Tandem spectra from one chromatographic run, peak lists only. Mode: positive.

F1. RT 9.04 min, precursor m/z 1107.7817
(116.969, 68)
(195.037, 965)
(1089.768, 217)
(1107.779, 999)

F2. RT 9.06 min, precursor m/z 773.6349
(154.125, 6)
(263.244, 6)
(417.334, 8)
(435.344, 9)
(463.373, 6)
(473.365, 8)
(475.379, 14)
(489.355, 7)
(489.389, 5)
(490.382, 9)
(491.374, 106)
(493.392, 39)
(495.405, 6)
(509.406, 11)
(511.419, 5)
(517.387, 7)
(517.423, 7)
(527.482, 14)
(545.491, 8)
(599.500, 9)
(601.521, 81)
(755.619, 105)
(755.713, 24)
(756.619, 9)
(771.191, 11)
(773.634, 999)

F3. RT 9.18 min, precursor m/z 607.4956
(71.090, 43)
(95.087, 37)
(179.140, 36)
(207.133, 31)
(239.238, 43)
(249.254, 23)
(255.160, 23)
(277.218, 374)
(294.210, 31)
(313.272, 107)
(351.252, 126)
(367.287, 86)
(395.316, 40)
(467.371, 63)
(507.404, 41)
(507.428, 60)
(519.400, 95)
(573.483, 39)
(573.498, 26)
(589.480, 739)
(590.481, 26)
(590.513, 35)
(607.492, 999)

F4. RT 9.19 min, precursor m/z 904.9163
(259.205, 49)
(261.221, 66)
(275.200, 73)
(313.274, 109)
(339.291, 56)
(525.465, 43)
(551.502, 999)
(573.488, 117)
(575.503, 470)
(577.518, 669)
(587.464, 126)
(589.484, 127)
(597.488, 176)
(599.503, 140)
(601.520, 91)
(602.529, 44)
(603.534, 81)
(605.477, 231)
(613.482, 482)
(631.493, 338)
(769.631, 53)
(851.715, 208)
(853.727, 486)
(855.744, 175)
(869.724, 631)
(870.738, 52)
(886.747, 192)
(887.736, 178)

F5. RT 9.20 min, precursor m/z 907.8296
(259.206, 51)
(261.222, 111)
(262.225, 55)
(277.217, 201)
(278.220, 99)
(313.274, 68)
(339.289, 54)
(572.475, 47)
(573.488, 140)
(574.492, 229)
(576.507, 57)
(577.519, 720)
(578.522, 999)
(589.483, 402)
(590.486, 695)
(598.491, 51)
(599.503, 174)
(600.507, 331)
(615.499, 492)
(616.502, 893)
(732.622, 75)
(748.618, 73)
(772.654, 90)
(838.737, 163)
(854.732, 312)
(856.747, 676)
(872.741, 454)
(889.769, 263)

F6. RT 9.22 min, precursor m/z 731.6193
(264.269, 9)
(265.274, 7)
(277.221, 6)
(313.277, 41)
(333.176, 8)
(383.332, 14)
(401.343, 87)
(419.356, 16)
(457.367, 7)
(475.380, 184)
(503.505, 8)
(615.495, 6)
(695.598, 11)
(713.609, 153)
(729.283, 6)
(729.321, 10)
(731.621, 999)

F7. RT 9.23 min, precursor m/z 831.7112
(244.214, 11)
(261.222, 34)
(262.223, 21)
(277.216, 87)
(313.274, 22)
(507.406, 115)
(533.421, 223)
(535.464, 16)
(537.493, 99)
(548.469, 18)
(551.499, 42)
(552.511, 93)
(553.514, 80)
(561.445, 15)
(573.488, 37)
(574.493, 115)
(575.485, 262)
(576.500, 22)
(577.519, 144)
(589.482, 108)
(601.515, 13)
(602.521, 40)
(789.650, 15)
(813.565, 12)
(813.636, 18)
(813.729, 75)
(814.649, 14)
(831.720, 999)

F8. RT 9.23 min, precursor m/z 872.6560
(259.206, 31)
(277.217, 143)
(278.221, 70)
(313.274, 36)
(577.519, 428)
(578.523, 725)
(589.484, 255)
(590.487, 471)
(598.491, 50)
(615.499, 461)
(616.503, 999)
(720.626, 30)
(732.621, 71)
(734.637, 38)
(748.617, 56)
(854.732, 514)
(855.743, 93)
(869.972, 34)

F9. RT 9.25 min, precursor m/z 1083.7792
(116.969, 78)
(195.037, 999)
(1065.759, 239)
(1065.811, 41)
(1083.782, 897)

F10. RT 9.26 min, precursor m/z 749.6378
(264.268, 53)
(265.248, 19)
(451.384, 28)
(452.384, 33)
(467.375, 180)
(467.395, 86)
(476.383, 47)
(492.390, 46)
(493.349, 23)
(493.391, 616)
(575.506, 33)
(576.517, 62)
(577.523, 208)
(603.540, 30)
(731.603, 26)
(731.715, 140)
(749.643, 999)

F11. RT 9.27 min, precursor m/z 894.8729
(243.212, 32)
(259.207, 44)
(261.222, 117)
(277.218, 184)
(313.275, 36)
(559.473, 49)
(563.505, 34)
(565.521, 999)
(573.488, 202)
(575.467, 157)
(577.518, 53)
(587.505, 193)
(589.484, 573)
(601.520, 55)
(603.500, 584)
(617.516, 120)
(776.681, 35)
(825.735, 64)
(841.730, 142)
(843.744, 352)
(859.743, 342)
(876.766, 196)

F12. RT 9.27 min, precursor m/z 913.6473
(277.217, 98)
(278.222, 34)
(597.488, 42)
(598.493, 82)
(599.505, 259)
(600.510, 498)
(601.521, 114)
(602.522, 228)
(613.484, 209)
(614.488, 365)
(615.500, 558)
(616.503, 984)
(770.601, 32)
(797.629, 37)
(878.734, 213)
(895.733, 153)
(896.743, 999)

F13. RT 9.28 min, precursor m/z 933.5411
(261.222, 82)
(277.218, 160)
(339.290, 79)
(597.489, 130)
(598.491, 122)
(599.503, 235)
(600.508, 234)
(601.520, 104)
(602.524, 97)
(603.535, 787)
(604.540, 911)
(613.484, 257)
(614.488, 309)
(615.500, 629)
(616.504, 738)
(617.514, 179)
(618.517, 194)
(758.638, 106)
(774.636, 73)
(798.670, 89)
(864.753, 105)
(879.744, 101)
(880.749, 368)
(881.759, 281)
(882.765, 999)
(897.755, 240)
(898.759, 842)
(915.785, 284)

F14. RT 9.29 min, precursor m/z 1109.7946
(116.970, 72)
(195.037, 999)
(1091.783, 246)
(1109.792, 930)

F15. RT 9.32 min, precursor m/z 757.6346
(262.254, 83)
(263.258, 43)
(264.270, 26)
(265.273, 16)
(280.266, 7)
(339.290, 13)
(341.306, 9)
(399.329, 20)
(401.341, 13)
(417.341, 12)
(455.362, 6)
(473.364, 102)
(475.379, 22)
(489.367, 5)
(491.378, 6)
(500.486, 25)
(501.397, 7)
(501.487, 46)
(502.500, 5)
(503.511, 14)
(645.551, 7)
(739.627, 58)
(755.249, 8)
(755.306, 5)
(757.637, 999)

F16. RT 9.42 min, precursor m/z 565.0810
(116.969, 60)
(195.037, 310)
(268.952, 43)
(310.997, 56)
(329.008, 155)
(371.056, 999)
(565.081, 40)

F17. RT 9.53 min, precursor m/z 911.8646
(277.217, 34)
(575.504, 90)
(576.507, 157)
(579.534, 184)
(580.539, 315)
(591.498, 96)
(592.500, 170)
(599.503, 506)
(600.507, 999)
(601.517, 51)
(602.523, 37)
(603.534, 94)
(604.539, 174)
(605.547, 52)
(613.483, 44)
(614.488, 64)
(615.500, 86)
(617.528, 64)
(619.529, 88)
(620.532, 206)
(629.523, 86)
(823.644, 39)
(876.768, 33)
(893.728, 73)
(893.776, 40)
(894.726, 256)
(899.773, 35)

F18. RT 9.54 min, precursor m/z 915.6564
(261.222, 46)
(279.233, 55)
(491.374, 59)
(492.379, 56)
(493.391, 40)
(494.390, 34)
(597.487, 61)
(598.489, 117)
(599.501, 84)
(600.505, 136)
(601.519, 553)
(602.523, 961)
(603.537, 47)
(604.537, 104)
(614.487, 60)
(615.499, 550)
(616.502, 999)
(617.514, 451)
(618.518, 761)
(772.616, 109)
(880.749, 382)
(897.758, 69)
(898.760, 622)

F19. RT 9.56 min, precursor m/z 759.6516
(184.074, 46)
(264.270, 999)
(265.273, 499)
(280.264, 56)
(281.269, 38)
(475.379, 70)
(502.501, 332)
(503.504, 560)
(521.515, 37)
(759.648, 408)

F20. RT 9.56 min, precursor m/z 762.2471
(184.074, 146)
(264.270, 999)
(264.293, 35)
(265.278, 378)
(266.276, 140)
(266.282, 70)
(280.262, 36)
(463.337, 93)
(465.391, 139)
(503.498, 555)
(504.501, 48)
(505.514, 193)
(575.514, 155)

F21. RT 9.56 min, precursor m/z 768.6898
(341.302, 13)
(466.396, 18)
(467.403, 43)
(468.414, 89)
(469.415, 148)
(470.421, 153)
(471.423, 81)
(491.408, 17)
(492.414, 64)
(493.417, 132)
(494.419, 175)
(495.422, 130)
(520.448, 13)
(521.448, 30)
(522.452, 50)
(523.452, 24)
(549.481, 41)
(550.481, 45)
(551.486, 37)
(576.510, 37)
(577.511, 121)
(578.514, 168)
(578.547, 13)
(579.517, 193)
(580.532, 16)
(627.534, 119)
(751.667, 23)
(768.691, 999)

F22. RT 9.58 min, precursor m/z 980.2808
(147.067, 16)
(207.034, 23)
(221.085, 69)
(267.000, 16)
(281.052, 165)
(295.105, 26)
(299.063, 9)
(326.967, 11)
(341.020, 98)
(355.072, 160)
(369.123, 18)
(400.984, 10)
(415.037, 43)
(429.090, 215)
(475.006, 7)
(489.055, 7)
(503.108, 173)
(725.164, 8)
(963.257, 30)
(977.147, 10)
(980.280, 999)

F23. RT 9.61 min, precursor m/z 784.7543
(262.255, 58)
(264.271, 327)
(280.265, 19)
(500.483, 17)
(502.500, 220)
(528.514, 28)
(782.261, 10)
(784.755, 999)

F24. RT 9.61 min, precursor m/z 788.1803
(184.072, 144)
(186.790, 32)
(262.254, 87)
(263.263, 38)
(264.270, 999)
(265.272, 230)
(266.275, 215)
(267.287, 90)
(280.265, 171)
(281.269, 39)
(282.279, 145)
(491.401, 35)
(491.415, 61)
(502.500, 300)
(503.496, 88)
(504.503, 35)
(505.510, 88)
(530.523, 36)
(615.515, 58)
(784.753, 44)

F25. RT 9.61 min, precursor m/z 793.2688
(263.237, 33)
(491.410, 220)
(492.415, 630)
(493.421, 811)
(494.430, 722)
(495.433, 678)
(496.440, 31)
(517.429, 33)
(518.431, 92)
(519.434, 146)
(520.445, 115)
(521.448, 146)
(546.459, 56)
(547.466, 73)
(548.480, 30)
(549.480, 44)
(574.493, 132)
(575.497, 238)
(576.505, 72)
(577.511, 129)
(601.519, 93)
(602.523, 542)
(603.528, 999)
(604.538, 39)
(605.544, 59)
(775.673, 205)

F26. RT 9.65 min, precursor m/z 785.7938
(184.073, 94)
(262.254, 341)
(262.275, 51)
(263.257, 241)
(264.271, 999)
(265.274, 610)
(280.267, 68)
(281.268, 43)
(481.429, 224)
(493.418, 58)
(500.482, 73)
(501.489, 105)
(502.500, 363)
(503.502, 634)
(505.429, 76)
(507.438, 43)
(519.445, 79)
(528.514, 54)
(529.519, 200)
(531.550, 47)
(561.494, 105)
(585.574, 44)
(589.530, 90)
(767.571, 44)
(767.639, 63)
(783.230, 40)

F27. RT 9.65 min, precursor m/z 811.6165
(184.073, 104)
(185.080, 13)
(262.253, 151)
(263.257, 84)
(264.272, 87)
(265.276, 39)
(293.194, 9)
(309.293, 18)
(339.298, 22)
(493.422, 20)
(528.509, 38)
(529.383, 34)
(529.519, 84)
(530.510, 12)
(531.415, 30)
(531.534, 61)
(557.551, 20)
(558.168, 9)
(575.496, 9)
(597.489, 10)
(610.589, 15)
(611.608, 19)
(617.168, 15)
(617.185, 34)
(622.476, 13)
(793.626, 33)
(795.650, 147)
(811.619, 999)

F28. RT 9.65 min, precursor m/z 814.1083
(125.002, 204)
(184.078, 822)
(197.134, 128)
(262.254, 549)
(263.258, 999)
(264.260, 508)
(264.276, 334)
(265.267, 143)
(265.280, 716)
(519.450, 831)
(529.519, 630)
(530.514, 630)
(531.523, 473)
(531.533, 210)
(532.533, 421)
(533.410, 474)
(558.556, 215)
(599.509, 558)
(599.533, 223)
(613.481, 226)
(620.009, 114)
(795.628, 129)
(811.649, 260)

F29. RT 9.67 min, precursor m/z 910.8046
(263.237, 15)
(279.235, 10)
(313.274, 20)
(339.291, 10)
(341.307, 12)
(467.373, 11)
(573.489, 10)
(575.504, 159)
(577.520, 78)
(578.524, 17)
(579.536, 294)
(591.498, 101)
(593.516, 18)
(599.503, 69)
(601.517, 16)
(603.534, 83)
(605.551, 20)
(607.560, 14)
(612.469, 10)
(613.482, 25)
(617.514, 54)
(619.528, 57)
(628.543, 10)
(875.719, 21)
(892.723, 15)
(892.793, 13)
(893.714, 119)
(910.796, 999)

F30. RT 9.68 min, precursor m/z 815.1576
(184.072, 77)
(257.210, 123)
(313.256, 187)
(339.298, 115)
(467.408, 679)
(467.460, 68)
(473.402, 68)
(493.429, 134)
(495.431, 131)
(517.425, 252)
(517.445, 125)
(519.440, 790)
(525.467, 99)
(531.441, 72)
(535.413, 136)
(541.422, 420)
(543.448, 201)
(543.476, 109)
(545.460, 110)
(575.503, 219)
(599.504, 999)
(603.030, 182)
(625.521, 117)
(797.070, 353)
(797.666, 210)
(798.677, 66)
(799.674, 435)
(799.703, 232)

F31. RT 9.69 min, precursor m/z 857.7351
(59.064, 54)
(135.119, 16)
(209.188, 17)
(245.225, 18)
(261.221, 24)
(263.237, 51)
(319.263, 15)
(337.275, 35)
(525.459, 17)
(543.442, 21)
(543.471, 19)
(545.454, 298)
(547.469, 93)
(571.474, 60)
(573.489, 56)
(574.498, 20)
(575.496, 27)
(578.520, 17)
(579.522, 18)
(597.484, 51)
(599.501, 278)
(600.504, 27)
(601.513, 61)
(825.676, 20)
(825.711, 17)
(839.756, 25)
(854.968, 20)
(857.743, 999)

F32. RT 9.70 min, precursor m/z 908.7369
(275.201, 67)
(277.217, 48)
(339.290, 176)
(575.505, 86)
(577.519, 495)
(579.532, 166)
(589.481, 87)
(591.531, 182)
(597.485, 67)
(599.505, 120)
(601.517, 136)
(603.535, 357)
(605.547, 75)
(606.561, 47)
(609.444, 46)
(609.505, 96)
(611.463, 214)
(613.477, 56)
(617.510, 79)
(617.542, 116)
(635.523, 264)
(857.753, 99)
(873.696, 52)
(873.742, 55)
(873.783, 79)
(890.781, 53)
(891.704, 999)
(905.854, 49)

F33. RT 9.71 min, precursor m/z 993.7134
(116.969, 72)
(195.037, 832)
(575.509, 52)
(607.565, 41)
(608.571, 28)
(680.567, 43)
(713.555, 33)
(737.558, 28)
(823.679, 51)
(824.699, 57)
(841.697, 27)
(853.698, 35)
(865.670, 31)
(875.703, 77)
(876.716, 46)
(893.692, 31)
(893.730, 62)
(904.687, 31)
(905.720, 593)
(933.732, 32)
(958.794, 107)
(975.685, 26)
(975.801, 500)
(976.790, 36)
(976.822, 58)
(990.595, 26)
(990.639, 26)
(993.718, 999)

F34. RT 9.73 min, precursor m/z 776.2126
(183.174, 68)
(211.207, 77)
(237.222, 33)
(265.251, 88)
(355.069, 43)
(465.943, 44)
(467.407, 767)
(493.424, 624)
(495.439, 475)
(519.805, 37)
(521.456, 862)
(523.471, 63)
(549.483, 999)
(577.519, 478)

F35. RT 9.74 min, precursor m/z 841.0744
(293.228, 51)
(311.239, 88)
(313.274, 39)
(493.424, 104)
(495.441, 999)
(519.444, 83)
(539.410, 31)
(567.441, 262)
(595.472, 52)
(599.505, 40)
(601.521, 41)
(623.502, 302)
(651.538, 45)
(823.683, 153)

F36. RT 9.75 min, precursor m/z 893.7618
(545.458, 50)
(546.461, 68)
(548.477, 28)
(571.472, 60)
(572.475, 105)
(574.492, 27)
(577.519, 153)
(578.523, 292)
(579.532, 46)
(580.538, 79)
(591.498, 60)
(592.501, 114)
(593.514, 161)
(594.518, 282)
(595.471, 27)
(596.475, 56)
(598.490, 34)
(613.482, 23)
(619.530, 311)
(620.533, 667)
(622.491, 25)
(624.506, 25)
(650.520, 23)
(876.721, 80)
(876.768, 97)
(890.941, 21)
(893.770, 999)

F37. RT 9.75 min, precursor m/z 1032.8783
(261.221, 18)
(339.296, 26)
(577.514, 45)
(578.518, 65)
(592.505, 20)
(593.516, 24)
(594.520, 54)
(599.510, 46)
(601.519, 28)
(603.535, 149)
(613.473, 18)
(615.498, 149)
(616.508, 41)
(617.515, 33)
(619.527, 69)
(620.523, 98)
(687.624, 49)
(701.608, 18)
(763.668, 53)
(857.736, 19)
(879.735, 42)
(880.755, 24)
(881.760, 150)
(893.739, 18)
(897.751, 109)
(898.755, 48)
(915.780, 22)
(1032.877, 999)

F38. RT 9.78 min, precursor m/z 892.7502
(311.244, 18)
(337.274, 15)
(545.459, 98)
(547.472, 284)
(571.472, 83)
(573.490, 33)
(575.504, 40)
(577.520, 269)
(578.525, 16)
(579.534, 145)
(591.500, 175)
(593.514, 191)
(595.473, 107)
(597.488, 26)
(601.516, 56)
(605.551, 18)
(618.518, 14)
(619.531, 463)
(621.484, 46)
(623.506, 17)
(647.503, 82)
(649.518, 23)
(857.761, 32)
(875.765, 152)
(892.751, 999)

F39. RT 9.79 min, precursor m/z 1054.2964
(147.067, 13)
(207.033, 19)
(221.086, 65)
(267.000, 15)
(281.052, 113)
(295.105, 29)
(299.063, 9)
(326.967, 7)
(341.020, 55)
(355.072, 246)
(369.121, 16)
(400.988, 11)
(415.038, 32)
(429.089, 136)
(503.108, 113)
(577.126, 28)
(1037.273, 37)
(1050.926, 8)
(1054.297, 999)

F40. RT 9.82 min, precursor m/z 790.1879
(184.072, 53)
(264.267, 801)
(265.273, 999)
(266.275, 578)
(281.284, 132)
(467.402, 85)
(493.444, 131)
(495.434, 263)
(504.516, 177)
(505.505, 354)
(519.484, 90)
(532.537, 91)
(547.470, 184)
(575.506, 993)
(599.490, 579)
(601.528, 386)
(771.630, 547)

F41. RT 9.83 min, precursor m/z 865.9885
(277.218, 55)
(313.275, 73)
(341.308, 46)
(425.321, 51)
(550.490, 87)
(551.510, 105)
(552.502, 382)
(552.513, 110)
(552.525, 116)
(566.474, 59)
(566.496, 77)
(574.491, 79)
(575.503, 118)
(576.507, 99)
(577.500, 231)
(577.524, 330)
(578.522, 795)
(579.534, 168)
(580.540, 79)
(591.500, 353)
(592.503, 999)
(604.539, 89)
(605.539, 220)
(605.558, 78)
(606.542, 308)
(847.691, 263)
(848.736, 541)
(851.717, 216)

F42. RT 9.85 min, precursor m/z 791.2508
(83.091, 54)
(491.407, 232)
(493.401, 265)
(493.428, 498)
(495.439, 439)
(495.451, 216)
(519.443, 999)
(521.477, 409)
(547.479, 417)
(575.504, 913)
(577.504, 108)
(601.503, 37)
(601.524, 110)
(601.547, 110)
(603.528, 367)
(603.553, 37)

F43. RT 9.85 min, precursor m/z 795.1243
(263.238, 41)
(264.241, 43)
(491.410, 37)
(492.414, 109)
(493.420, 163)
(494.430, 187)
(495.438, 431)
(496.445, 760)
(497.448, 696)
(519.441, 213)
(520.445, 713)
(521.448, 789)
(522.461, 48)
(523.464, 60)
(547.472, 67)
(548.477, 275)
(549.480, 360)
(575.503, 155)
(576.507, 601)
(577.511, 999)
(579.527, 44)
(604.537, 156)
(605.541, 289)
(777.689, 56)

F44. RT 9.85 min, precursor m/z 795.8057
(264.241, 62)
(492.412, 92)
(493.417, 177)
(494.426, 249)
(495.435, 370)
(496.443, 704)
(497.448, 908)
(498.451, 624)
(519.440, 122)
(520.445, 496)
(521.448, 959)
(522.451, 747)
(523.465, 75)
(524.469, 59)
(547.473, 45)
(548.476, 152)
(549.478, 395)
(550.482, 349)
(575.503, 72)
(576.507, 395)
(577.510, 928)
(578.514, 999)
(579.526, 40)
(580.533, 56)
(604.538, 82)
(605.541, 227)
(606.545, 307)
(778.693, 62)

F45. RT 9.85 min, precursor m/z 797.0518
(492.416, 74)
(493.419, 134)
(494.425, 273)
(495.433, 306)
(496.441, 665)
(497.446, 895)
(498.452, 836)
(499.455, 519)
(520.443, 288)
(521.448, 838)
(522.450, 999)
(523.458, 586)
(524.466, 77)
(548.478, 60)
(549.481, 323)
(550.483, 282)
(551.487, 294)
(576.503, 197)
(577.511, 654)
(578.516, 987)
(579.518, 903)
(604.532, 69)
(605.541, 177)
(606.544, 293)
(607.546, 214)
(655.566, 59)
(779.700, 91)
(794.185, 66)

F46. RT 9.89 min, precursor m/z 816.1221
(184.074, 609)
(262.255, 603)
(263.258, 999)
(264.263, 670)
(264.286, 86)
(265.272, 347)
(446.443, 112)
(499.456, 119)
(503.477, 239)
(519.443, 364)
(527.494, 183)
(533.560, 184)
(545.453, 248)
(558.546, 440)
(573.475, 191)
(573.515, 64)
(601.516, 452)
(605.472, 262)
(801.704, 371)

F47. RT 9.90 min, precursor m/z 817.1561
(184.074, 111)
(250.257, 71)
(517.413, 162)
(519.441, 999)
(519.474, 51)
(521.454, 408)
(523.472, 52)
(534.416, 35)
(543.452, 53)
(545.449, 88)
(545.495, 35)
(547.470, 88)
(549.493, 70)
(571.462, 72)
(573.482, 140)
(575.497, 117)
(575.525, 36)
(577.520, 90)
(599.508, 494)
(601.518, 361)
(799.678, 159)
(801.699, 96)

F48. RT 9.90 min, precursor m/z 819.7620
(263.238, 71)
(264.241, 37)
(519.441, 563)
(520.445, 816)
(521.456, 730)
(522.459, 934)
(523.470, 48)
(524.476, 80)
(545.456, 209)
(546.460, 398)
(547.472, 226)
(548.475, 421)
(550.492, 51)
(573.488, 218)
(574.491, 487)
(575.503, 147)
(576.506, 338)
(601.519, 474)
(602.522, 999)
(604.537, 66)
(784.689, 60)
(802.700, 288)
(817.130, 54)

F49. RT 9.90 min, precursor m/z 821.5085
(263.238, 50)
(264.242, 37)
(265.249, 39)
(519.441, 302)
(520.444, 580)
(521.452, 858)
(522.459, 999)
(523.466, 610)
(524.470, 352)
(545.458, 100)
(546.462, 266)
(547.466, 267)
(548.474, 356)
(549.482, 188)
(550.485, 127)
(573.488, 100)
(574.492, 288)
(575.499, 336)
(576.503, 308)
(577.512, 137)
(578.518, 89)
(601.518, 192)
(602.521, 653)
(603.526, 587)
(604.531, 408)
(803.709, 86)
(804.704, 124)
(819.719, 151)

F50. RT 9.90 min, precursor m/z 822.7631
(265.254, 81)
(519.438, 83)
(520.445, 289)
(521.452, 631)
(522.456, 833)
(523.463, 999)
(524.467, 842)
(525.470, 442)
(546.462, 103)
(547.461, 223)
(548.470, 317)
(548.500, 51)
(549.478, 457)
(550.488, 259)
(551.485, 193)
(574.485, 138)
(575.494, 237)
(576.503, 416)
(577.504, 419)
(578.510, 271)
(579.516, 231)
(602.520, 115)
(603.527, 411)
(604.530, 688)
(605.535, 613)
(606.547, 79)
(787.705, 78)
(805.711, 391)

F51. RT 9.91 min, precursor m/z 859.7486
(59.065, 46)
(121.103, 45)
(123.119, 49)
(211.206, 117)
(245.227, 98)
(263.237, 175)
(265.253, 43)
(285.243, 115)
(319.266, 79)
(337.273, 117)
(525.466, 66)
(545.454, 388)
(547.470, 768)
(548.464, 147)
(548.813, 50)
(549.486, 149)
(561.481, 42)
(562.492, 41)
(571.472, 70)
(573.485, 500)
(575.497, 62)
(599.501, 745)
(600.510, 55)
(601.514, 428)
(602.525, 42)
(809.698, 98)
(827.714, 208)
(859.745, 999)

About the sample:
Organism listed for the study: Homo sapiens/Rattus norvegicus
Method: QTOF positive mode
Project: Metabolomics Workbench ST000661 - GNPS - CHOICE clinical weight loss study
